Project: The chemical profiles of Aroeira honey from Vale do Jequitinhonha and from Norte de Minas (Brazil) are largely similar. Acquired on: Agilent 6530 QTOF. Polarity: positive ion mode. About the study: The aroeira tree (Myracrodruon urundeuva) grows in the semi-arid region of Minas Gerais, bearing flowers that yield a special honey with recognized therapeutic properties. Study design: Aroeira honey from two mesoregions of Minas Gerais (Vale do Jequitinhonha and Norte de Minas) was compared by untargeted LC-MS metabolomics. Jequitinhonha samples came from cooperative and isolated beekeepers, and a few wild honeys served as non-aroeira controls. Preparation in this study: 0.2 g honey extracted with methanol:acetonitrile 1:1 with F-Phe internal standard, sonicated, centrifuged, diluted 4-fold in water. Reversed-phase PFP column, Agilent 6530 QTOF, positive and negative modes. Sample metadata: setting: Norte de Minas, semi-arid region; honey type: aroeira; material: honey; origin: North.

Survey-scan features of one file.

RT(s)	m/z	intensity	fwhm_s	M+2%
440	138.072	1.8e5	5	1
440	121.047	1.9e4	6	-
441	153.091	6.1e3	4	-
441	263.126	4.9e3	4	-
445	428.182	7.2e3	4	-
447	158.060	7.1e3	4	-
448	216.102	1.1e4	3	-
448	176.108	5.9e3	4	-
448	130.065	6.4e3	11	-
453	106.066	5.7e3	10	-
453	150.027	4.6e3	38	-
453	220.134	6.7e3	5	-
453	322.201	4.8e3	6	-
454	309.098	5.5e3	4	-
454	529.153	2.7e4	3	5
454	121.061	1.0e4	3	-
454	367.100	6.1e3	6	-
455	520.203	6.4e3	8	7
461	300.181	1.3e4	4	-
461	380.132	7.2e3	10	-
461	165.103	5.3e3	4	-
462	340.140	1.3e5	10	-
462	358.150	6.9e4	11	4
462	322.129	5.6e3	9	-
463	105.070	7.6e3	8	-
463	367.100	6.2e3	9	-
463	220.133	2.1e4	7	-
463	238.144	5.8e3	4	-
464	294.134	5.0e3	11	-
464	162.055	6.9e3	4	-
466	529.153	6.6e3	4	-
467	261.131	1.6e4	11	-
467	360.106	8.7e3	4	-
471	227.126	1.1e4	5	-
472	130.066	7.6e3	5	-
472	157.076	6.8e3	4	-
476	337.140	6.3e3	20	-
477	327.134	6.8e3	4	-
477	289.119	5.9e3	3	-
477	106.066	5.4e3	6	-
